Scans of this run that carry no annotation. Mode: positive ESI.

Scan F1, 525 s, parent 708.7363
708.7328/100% | 691.5114/1% | 673.6410/4% | 659.6308/3% | 621.6259/6% | 384.3175/2% | 327.3319/1% | 290.2630/1% | 88.1122/11%

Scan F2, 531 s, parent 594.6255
576.5934/18% | 536.5801/13% | 339.3455/8% | 338.3412/5% | 328.3387/38% | 327.3376/35% | 311.3135/98% | 310.3091/100% | 309.3271/33%

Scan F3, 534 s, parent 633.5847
615.6274/33% | 603.6293/9% | 283.2828/11% | 282.2793/15% | 265.2722/78% | 264.2687/100% | 253.2714/6% | 252.2685/9%

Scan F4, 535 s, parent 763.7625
763.7642/24% | 673.6304/100% | 673.5747/9% | 647.5269/5% | 578.5157/9% | 186.0839/5% | 185.0759/13% | 184.0723/61% | 88.1133/14%

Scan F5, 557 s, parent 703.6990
701.3458/4% | 671.6321/4% | 664.6462/100% | 646.6384/6% | 643.6405/37% | 421.3313/5% | 360.3528/8% | 344.2621/5% | 343.2596/15% | 184.0733/34%

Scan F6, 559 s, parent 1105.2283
1105.2141/100% | 1101.6185/1% | 553.6119/15% | 552.6083/14%

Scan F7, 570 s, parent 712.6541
712.6443/100% | 634.6937/4% | 606.6556/29% | 593.5569/3% | 579.5262/3% | 565.5315/3% | 551.5079/24% | 523.4780/8% | 523.4609/2% | 495.4443/28% |
467.4092/20% | 439.3785/39% | 411.3456/12% | 211.2011/2%

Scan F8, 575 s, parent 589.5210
589.5178/100% | 578.6595/78% | 339.2858/6%

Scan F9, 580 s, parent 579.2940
579.2924/8% | 301.1408/100%

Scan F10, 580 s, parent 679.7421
679.7437/59% | 663.4642/19% | 662.7010/19% | 662.4478/7% | 661.5942/40% | 619.6743/5% | 601.5972/18% | 592.6667/14% | 592.6351/100% | 578.6425/18% |
511.2291/13% | 248.2076/9% | 161.1308/7% | 147.0765/7% | 131.0840/9% | 95.0907/7% | 88.1136/25%

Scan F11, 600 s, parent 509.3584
197.0805/100% | 95.0856/36%

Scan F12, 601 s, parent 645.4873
645.4883/100% | 627.4875/2% | 525.9227/1% | 525.8939/3% | 381.3023/4% | 307.2613/3% | 289.2554/2% | 265.2502/1% | 261.2607/2% | 197.0809/16% |
191.1767/2% | 181.1573/1% | 149.1342/3% | 141.1280/1% | 133.0932/1% | 121.1048/1% | 119.0869/1% | 109.0984/1% | 97.1026/2% | 71.0882/1%

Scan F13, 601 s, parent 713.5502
713.5531/100% | 695.6705/3% | 467.4100/3% | 283.2371/1% | 263.1237/1% | 197.0816/18% | 151.1465/1%

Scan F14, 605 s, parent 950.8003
950.8030/100% | 792.6700/2% | 791.6638/1% | 774.6631/2% | 773.6326/2% | 763.6705/4% | 748.6436/1% | 679.5751/3% | 619.5303/2% | 605.5156/1% |
603.5365/15% | 602.5272/1% | 601.5217/1% | 577.5184/1% | 509.3842/9% | 493.3900/18% | 491.3742/2% | 465.3944/3% | 464.3863/1% | 463.3796/3% |
449.3632/1% | 381.3007/1% | 339.2892/1% | 265.2530/1%

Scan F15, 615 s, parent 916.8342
916.8285/100% | 913.7954/2% | 901.7307/26% | 899.7666/9% | 881.7618/3% | 757.6375/2% | 743.6216/2% | 649.5171/2% | 617.5123/8% | 605.5436/2% |
604.5388/2% | 603.5332/4% | 602.5229/2% | 595.4743/2% | 88.1131/28%

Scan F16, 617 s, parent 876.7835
876.7847/100% | 859.7569/4% | 855.7468/1% | 607.5461/18% | 606.5438/24% | 605.5409/17% | 604.5348/7% | 603.5294/3% | 602.5208/1% | 595.4680/1% |
579.5197/2% | 578.5176/3% | 577.5016/11% | 576.4973/14% | 575.4949/8% | 574.4894/4% | 573.4869/1% | 553.4999/2% | 552.4951/3% | 551.4927/3% |
550.4878/1%

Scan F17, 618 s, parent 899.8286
896.8847/5% | 882.7644/47% | 864.7529/10% | 630.5548/14% | 629.5519/6% | 628.5396/45% | 627.5353/20% | 604.5391/35% | 603.5355/19% | 602.5229/46% |
601.5198/26% | 600.5082/64% | 599.5045/38% | 578.5226/5% | 576.5072/100% | 575.5041/75% | 574.4924/8% | 573.4884/5% | 340.2938/10% | 339.2902/16% |
312.2626/5% | 311.2589/9% | 290.2570/6% | 289.2533/11% | 272.2461/4% | 271.2430/8% | 205.1953/4%

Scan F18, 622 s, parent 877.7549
860.7727/11% | 606.5461/56% | 605.5432/62% | 604.5391/34% | 603.5345/12% | 578.5142/80% | 577.5115/100% | 576.5081/63% | 575.5038/19%

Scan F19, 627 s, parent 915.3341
915.3350/100% | 633.6378/2% | 632.6376/2% | 629.5526/7% | 613.8899/9% | 612.8862/30% | 611.8797/47% | 610.8743/43% | 609.8650/4% | 605.5413/3% |
603.5342/15% | 601.5187/15% | 575.5045/7% | 339.2898/5% | 265.2542/2%

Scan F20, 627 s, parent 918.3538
918.3545/92% | 614.8960/12% | 613.8917/100% | 612.8846/11%

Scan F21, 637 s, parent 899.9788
885.7941/44% | 631.5580/5% | 629.5497/13% | 628.5316/7% | 627.5303/11% | 603.5348/100% | 602.5260/6% | 601.5139/52% | 600.5064/8% | 599.5039/6% |
578.5236/4% | 577.5197/34% | 576.5058/18% | 575.5029/14% | 529.5019/5% | 339.2915/12% | 289.2517/6%

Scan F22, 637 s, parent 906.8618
889.8033/9% | 607.5475/62% | 606.5451/100% | 605.5419/77% | 604.5385/30% | 603.5339/5%

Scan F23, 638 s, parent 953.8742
936.8099/59% | 918.7974/8% | 680.5707/6% | 656.5688/5% | 654.5540/62% | 653.5496/28% | 632.5692/7% | 630.5538/100% | 629.5508/52% | 628.5377/31% |
627.5330/15% | 604.5382/88% | 603.5344/51% | 602.5224/8% | 601.5190/5% | 340.2932/5% | 339.2893/11% | 315.2677/6% | 289.2520/7% | 271.2420/5%

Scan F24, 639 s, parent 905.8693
888.8017/11% | 632.5616/8% | 631.5573/7% | 606.5460/84% | 605.5430/100% | 604.5396/59% | 603.5356/13% | 580.5303/6% | 579.5274/10% | 578.5230/6%

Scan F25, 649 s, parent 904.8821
887.8077/10% | 631.5668/29% | 606.1851/5% | 605.5496/100% | 604.5427/4% | 603.5344/72% | 579.5350/5% | 577.5195/33% | 265.2528/5%

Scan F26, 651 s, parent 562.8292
503.1057/100% | 326.9673/9% | 312.3545/12% | 299.0665/17% | 292.3024/9% | 284.3267/8% | 282.3094/6% | 281.0508/41% | 223.0657/5% | 207.0309/7%

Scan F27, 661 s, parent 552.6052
552.6082/38% | 356.3892/100%

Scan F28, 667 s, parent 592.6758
592.6750/100% | 590.7730/6% | 340.3942/2% | 284.3311/1%

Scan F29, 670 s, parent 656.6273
656.6335/5% | 593.6767/100% | 369.3510/22%

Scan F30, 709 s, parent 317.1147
317.1140/100% | 256.9668/14% | 214.9522/1% | 98.9720/6% | 88.1159/1%

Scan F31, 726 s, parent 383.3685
383.3670/100% | 313.2887/8% | 301.2885/15% | 301.1407/72% | 287.2740/3% | 189.1624/4% | 175.1471/4% | 147.1159/3%

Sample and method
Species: Homo sapiens
Sample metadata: material: cells; genotype: GCKR P446L variant overexpression; strain: Huh7 Lok cell line; treatment: oleic acid; time: 24 h; dose: 200 uM; medium: delipidated serum DMEM; method: QTOF positive mode
Data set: Metabolomics Workbench ST000685 - GNPS - Lipidomics analysis for human liver cell lines
MassIVE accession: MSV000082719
